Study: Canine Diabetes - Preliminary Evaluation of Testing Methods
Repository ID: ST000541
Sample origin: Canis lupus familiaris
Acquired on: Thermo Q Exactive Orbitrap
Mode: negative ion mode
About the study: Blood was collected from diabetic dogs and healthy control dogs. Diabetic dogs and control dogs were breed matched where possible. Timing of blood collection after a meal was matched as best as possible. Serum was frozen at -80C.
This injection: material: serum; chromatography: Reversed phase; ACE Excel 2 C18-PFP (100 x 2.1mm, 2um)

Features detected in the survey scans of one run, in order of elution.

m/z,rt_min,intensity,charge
149.0025,0.89,1.4e5,-
299.1055,0.89,1.1e5,-
174.0519,0.89,8.0e4,-
250.0108,0.89,8.0e4,-
202.0155,0.90,1.1e5,-
351.1268,0.90,8.1e4,-
267.0720,0.90,7.8e4,-
150.0229,0.90,2.5e5,-
220.0573,0.90,2.4e5,-
310.0527,0.90,2.2e5,-
186.9553,0.90,1.9e5,-
260.0199,0.90,1.7e5,-
364.0995,0.90,1.2e5,-
152.0438,0.90,1.2e5,-
220.0824,0.90,7.3e4,-
208.9373,0.91,3.6e5,-
290.0879,0.91,9.9e4,-
194.9273,0.91,8.3e4,-
118.9420,0.92,1.7e5,-
243.0275,0.92,1.0e5,-
141.0670,0.92,7.4e4,-
246.0627,0.92,7.3e4,-
223.0238,0.92,4.9e5,-
225.0212,0.92,1.7e5,-
88.8991,0.92,1.0e5,-
130.9986,0.92,9.6e4,-
278.0995,0.92,8.5e4,-
380.0831,0.92,8.1e4,-
224.0805,0.92,7.9e4,-
291.0581,0.92,1.2e5,-
148.0285,0.92,1.1e5,-
145.0982,0.92,1.1e5,-
182.0458,0.93,4.5e5,1
112.0516,0.93,2.3e5,-
114.0309,0.93,8.0e4,-
291.1673,0.93,2.3e5,1
138.0560,0.93,1.5e5,-
318.1417,0.93,9.0e4,-
264.1086,0.94,3.4e5,1
210.9826,0.94,1.8e5,-
182.0570,0.94,1.1e5,-
318.0804,0.94,1.0e5,-
264.0616,0.94,9.6e4,-
452.0662,0.94,7.9e4,-
208.9857,0.94,5.4e5,-
147.0299,0.94,3.1e5,-
177.0627,0.94,2.2e5,-
362.0703,0.94,2.1e5,-
528.3137,0.94,1.6e5,1
175.0246,0.94,1.4e5,-
518.2845,0.94,1.1e5,-
468.0308,0.94,8.0e4,-
136.9915,0.94,7.6e4,-
501.1939,0.94,6.0e5,1
368.0835,0.94,1.8e5,1
572.3035,0.94,1.1e5,-
111.0087,0.94,1.1e5,-
173.0090,0.95,5.8e5,1
142.9986,0.95,3.2e5,1
263.0042,0.95,2.0e5,-
367.2082,0.95,1.8e5,-
357.1796,0.95,1.5e5,-
662.2988,0.95,1.3e5,1
336.0612,0.95,7.2e4,-
258.0645,0.95,5.6e5,1
293.0511,0.95,3.6e5,1
99.0085,0.95,2.7e5,-
348.0595,0.95,2.4e5,-
274.0907,0.95,2.4e5,1
219.0144,0.95,1.5e5,-
161.0090,0.95,1.2e5,-
368.1191,0.95,1.1e5,-
88.8988,0.95,9.9e4,-
417.1179,0.95,8.9e4,1
509.1662,0.95,8.0e4,-
280.1399,0.96,3.0e5,1
155.0462,0.96,2.4e5,-
327.1230,0.96,1.5e5,-
120.9965,0.96,1.4e5,-
311.0619,0.96,3.0e5,1
125.0356,0.96,9.2e4,-
247.0628,0.96,1.7e5,-
334.1981,0.96,1.1e5,-
89.0765,0.96,1.1e5,-
88.9008,0.96,1.1e5,-
194.0491,0.97,5.8e5,-
241.0805,0.97,1.4e5,-
277.9949,0.97,7.8e4,-
102.0194,0.98,3.7e5,1
188.0022,0.98,1.8e5,-
231.0121,0.98,1.4e5,-
307.0533,0.98,1.3e5,-
278.0627,0.98,1.2e5,-
145.0618,0.98,1.1e5,-
141.0670,0.98,1.0e5,-
196.0284,0.98,6.0e5,1
176.9935,0.98,1.2e5,-
195.8108,0.99,2.9e5,-
280.1036,0.99,2.6e5,-
188.0676,0.99,1.5e5,-
187.0224,0.99,2.2e5,-
124.0074,0.99,1.7e5,-
370.0988,0.99,1.1e5,-
318.9917,0.99,9.4e4,-
235.0095,0.99,8.5e4,-
180.8788,0.99,1.1e5,-
197.8079,1.00,3.7e5,-
199.8049,1.00,1.8e5,-
218.8170,1.00,1.8e5,-
241.8234,1.00,9.8e4,-
183.8482,1.00,2.8e5,-
178.8809,1.00,1.7e5,-
220.8141,1.00,1.4e5,-
201.1356,1.01,4.0e5,1
185.8452,1.01,1.7e5,-
89.0752,1.01,1.3e5,-
115.0148,1.01,1.4e5,-
157.0618,1.01,8.3e4,-
118.0509,1.01,3.7e5,-
256.9906,1.01,2.4e5,1
201.0264,1.01,1.7e5,-
135.9709,1.01,1.4e5,-
158.0206,1.01,1.4e5,-
291.0216,1.01,1.2e5,-
88.9012,1.02,9.8e4,-
89.0767,1.02,7.7e4,-
198.9363,1.02,1.2e5,-
190.0720,1.02,1.6e5,-
88.8990,1.04,1.1e5,-
126.0197,1.04,4.7e5,1
190.9284,1.04,2.5e5,-
89.0097,1.04,2.0e5,-
298.9168,1.04,1.8e5,-
227.1147,1.04,1.8e5,-
225.1244,1.04,1.3e5,1
317.1099,1.04,1.1e5,-
256.0072,1.04,9.4e4,-
244.9914,1.04,9.3e4,-
188.9129,1.05,1.8e5,-
187.1087,1.05,1.5e5,-
234.0255,1.05,1.2e5,-
260.0885,1.05,7.8e4,-
212.0174,1.05,7.7e4,-
180.8996,1.05,7.6e4,-
146.9386,1.06,1.9e5,-
154.9928,1.07,8.5e4,-
214.0331,1.07,7.5e4,-
152.9959,1.07,2.6e5,-
293.0811,1.07,2.1e5,1
139.0512,1.08,1.9e5,1
286.0680,1.08,7.6e4,-
155.8742,1.08,1.1e5,-
264.9653,1.08,9.2e4,-
275.9813,1.08,8.6e4,-
115.0036,1.09,2.0e5,-
247.0933,1.09,2.7e5,1
236.9685,1.09,1.7e5,-
84.9902,1.09,1.4e5,-
97.0039,1.09,1.3e5,-
149.0454,1.09,9.9e4,-
225.0439,1.09,1.6e5,-
96.0087,1.09,1.3e5,-
263.0518,1.09,1.3e5,-
83.0133,1.09,1.3e5,-
196.0107,1.09,1.1e5,-
222.0076,1.09,9.0e4,-
192.9787,1.09,9.0e4,-
131.9985,1.09,8.6e4,-
215.0154,1.10,2.3e5,1
157.0254,1.10,9.4e4,-
210.9720,1.10,8.3e4,-
175.0246,1.10,5.9e5,1
131.0349,1.10,4.5e5,1
114.0196,1.10,4.2e5,-
215.0326,1.10,4.1e5,1
146.9611,1.10,2.3e5,-
221.9405,1.10,2.2e5,-
204.9795,1.10,1.5e5,-
420.1930,1.10,1.5e5,1
98.9488,1.10,1.5e5,-
176.0563,1.10,8.8e4,-
126.8810,1.10,7.9e4,-
79.9566,1.10,7.2e4,-
164.8360,1.10,5.1e5,-
160.0614,1.10,4.9e5,1
191.0197,1.10,4.4e5,1
262.0016,1.10,4.0e5,1
246.0293,1.10,3.5e5,1
132.9950,1.10,3.4e5,-
148.9545,1.10,2.8e5,-
164.9473,1.10,1.9e5,-
184.0590,1.10,1.5e5,-
222.9356,1.10,1.4e5,-
100.9878,1.10,1.4e5,-
251.9731,1.10,1.3e5,-
170.8708,1.10,1.2e5,-
158.8466,1.10,1.1e5,-
82.9537,1.10,8.1e4,-
241.9442,1.10,7.1e4,-
218.9457,1.11,3.7e5,-
168.9812,1.11,3.5e5,-
152.9784,1.11,1.2e5,-
240.9276,1.11,1.0e5,-
189.0040,1.11,9.6e4,-
226.9179,1.11,9.4e4,-
349.1193,1.11,8.8e4,-
208.9169,1.11,7.8e4,-
197.0220,1.11,1.5e5,-
88.8995,1.11,1.0e5,-
152.9861,1.11,9.7e4,-
259.9862,1.11,8.1e4,-
242.9433,1.12,1.8e5,-
151.0069,1.12,1.4e5,-
270.0095,1.12,8.5e4,-
180.9732,1.12,2.4e5,-
114.0560,1.12,1.1e5,-
190.0356,1.12,8.6e4,-
193.0173,1.12,1.5e5,-
250.9863,1.12,1.2e5,-
293.0487,1.12,1.0e5,-
187.0223,1.13,2.5e5,-
233.0276,1.13,1.2e5,-
163.0612,1.13,1.1e5,-
275.0382,1.13,9.0e4,-
248.9602,1.13,1.9e5,-
226.9781,1.13,1.2e5,-
176.9934,1.13,9.0e4,-
145.0618,1.13,1.9e5,-
231.0120,1.13,1.4e5,-
157.8717,1.13,8.6e4,-
103.0034,1.14,3.8e5,-
178.8839,1.14,9.5e4,-
248.9926,1.14,8.3e4,-
130.0509,1.14,1.8e5,-
215.1034,1.14,1.0e5,-
115.0400,1.14,2.5e5,-
172.9404,1.14,2.0e5,-
418.9027,1.15,1.5e5,-
216.9300,1.15,1.1e5,-
198.9363,1.15,9.2e4,-
169.0617,1.15,4.1e5,-
88.9652,1.16,2.0e5,-
111.0199,1.16,1.1e5,-
155.0097,1.17,2.5e5,-
203.0671,1.17,8.6e4,-
178.9201,1.17,7.3e4,-
334.9208,1.17,7.2e4,-
178.0177,1.17,9.3e4,-
235.0389,1.17,2.5e5,-
236.0595,1.17,1.5e5,-
161.0090,1.18,1.9e5,-
158.0456,1.18,1.3e5,-
189.0463,1.18,1.1e5,-
203.1035,1.18,8.8e4,-
258.0590,1.18,7.6e4,-
228.0488,1.18,7.3e4,-
88.9345,1.18,2.5e5,-
71.0131,1.18,2.4e5,-
278.1242,1.18,2.3e5,-
258.0955,1.18,1.8e5,-
217.0827,1.18,1.1e5,-
158.0150,1.18,1.1e5,-
208.9830,1.18,1.1e5,-
89.1115,1.18,5.3e5,-
148.9798,1.18,2.8e5,-
251.0770,1.18,1.3e5,-
89.0759,1.18,1.2e5,-
178.9576,1.18,9.3e4,-
330.9957,1.18,1.5e5,-
232.9747,1.19,3.8e5,-
269.0876,1.19,2.7e5,-
270.9436,1.19,1.3e5,-
375.0220,1.19,1.1e5,-
306.9980,1.19,2.5e5,-
150.9627,1.19,8.8e4,-
262.9719,1.19,3.8e5,-
217.0119,1.19,8.8e4,-
269.0253,1.20,2.1e5,-
197.8076,1.20,1.1e5,-
195.8107,1.20,9.4e4,-
313.0515,1.20,9.3e4,-
224.9990,1.20,1.5e5,-
323.0067,1.20,7.8e4,-
129.0167,1.20,5.2e5,-
202.0413,1.20,4.1e5,1
178.9939,1.20,2.4e5,-
278.9805,1.20,1.5e5,-
246.0052,1.20,1.2e5,-
268.9776,1.20,9.7e4,-
231.9671,1.20,7.4e4,-
96.9692,1.21,5.7e5,-
203.0139,1.21,2.8e5,-
83.0245,1.21,2.2e5,-
117.0193,1.21,5.7e5,-
188.9489,1.21,2.6e5,-
100.9877,1.21,1.7e5,-
144.0301,1.21,1.7e5,-
177.0039,1.21,1.2e5,-
208.0726,1.21,1.1e5,-
74.0240,1.21,1.0e5,-
350.9511,1.21,1.0e5,-
245.0275,1.21,9.6e4,-
185.0123,1.21,9.5e4,-
71.0131,1.21,3.6e5,-
244.9910,1.21,3.2e5,-
125.0011,1.21,3.1e5,-
115.0036,1.21,1.9e5,-
126.9979,1.21,1.0e5,-
203.1036,1.21,9.9e4,-
240.9830,1.21,9.6e4,-
173.0927,1.21,8.9e4,-
221.0776,1.22,5.0e5,-
88.0402,1.22,4.2e5,-
264.9654,1.22,2.9e5,-
232.9388,1.22,2.9e5,-
221.0121,1.22,2.7e5,-
115.0205,1.22,1.9e5,-
128.0353,1.22,1.6e5,-
220.9756,1.22,1.5e5,-
264.0115,1.22,1.3e5,-
167.0227,1.22,1.1e5,-
313.0038,1.22,1.1e5,-
307.0344,1.22,4.8e5,-
208.9736,1.22,4.5e5,-
217.0827,1.22,4.1e5,-
188.0928,1.22,1.8e5,-
210.0880,1.22,1.7e5,-
243.0596,1.22,1.6e5,-
231.0313,1.22,9.2e4,-
148.0072,1.22,7.6e4,-
278.1242,1.22,5.7e5,1
306.9614,1.22,1.9e5,-
368.1193,1.22,1.6e5,-
88.0118,1.22,7.9e4,-
92.0066,1.23,2.1e5,-
147.0298,1.23,1.3e5,-
234.1344,1.23,1.2e5,-
173.0090,1.23,1.1e5,-
202.9778,1.23,1.1e5,-
324.0930,1.23,1.5e5,-
145.0141,1.24,2.0e5,-
148.0251,1.24,8.5e4,-
91.0284,1.24,3.0e5,-
112.0039,1.24,7.9e4,-
218.9820,1.25,5.2e5,-
169.0617,1.25,1.9e5,-
208.9533,1.25,1.1e5,-
89.0755,1.25,1.5e5,-
180.0501,1.25,7.5e4,-
72.9925,1.25,5.0e5,1
247.0567,1.25,1.8e5,1
88.8992,1.25,1.0e5,-
222.9355,1.26,1.3e5,-
165.0226,1.26,7.8e4,-
277.0674,1.26,3.1e5,-
197.8078,1.27,2.3e5,-
133.0506,1.27,1.7e5,-
299.0494,1.27,1.1e5,-
217.1190,1.28,1.0e5,-
104.9536,1.29,1.1e5,-
100.9878,1.30,1.2e5,-
157.0366,1.30,9.2e4,-
71.0132,1.31,1.2e5,-
221.0301,1.31,2.7e5,-
246.0416,1.31,1.1e5,-
94.9245,1.32,7.5e4,-
146.0459,1.32,3.5e5,1
100.9878,1.32,1.2e5,-
311.0254,1.32,8.2e4,-
195.8108,1.32,2.0e5,-
257.8190,1.32,1.2e5,-
255.8220,1.32,1.1e5,-
180.0336,1.32,1.0e5,-
351.0567,1.33,1.9e5,-
199.8049,1.33,1.1e5,-
178.8840,1.33,9.7e4,-
103.0146,1.34,1.5e5,-
291.0833,1.35,2.8e5,1
144.0302,1.35,2.2e5,-
245.0777,1.35,2.2e5,1
180.8997,1.35,7.2e4,-
111.0199,1.35,5.6e5,1
102.9566,1.35,2.4e5,-
335.0733,1.36,1.0e5,1
169.0177,1.36,9.7e4,-
281.0544,1.36,2.4e5,1
88.8992,1.36,8.6e4,-
89.0748,1.36,1.0e5,-
92.0066,1.37,1.6e5,-
92.9277,1.37,1.1e5,-
133.0506,1.38,5.0e5,1
215.0673,1.38,7.4e4,-
89.0763,1.38,8.5e4,-
216.0309,1.39,6.3e5,-
278.0014,1.39,2.6e5,1
221.9403,1.39,1.6e5,-
150.0394,1.39,1.5e5,-
293.9738,1.39,9.8e4,-
321.9913,1.39,8.0e4,-
97.0039,1.39,8.1e4,-
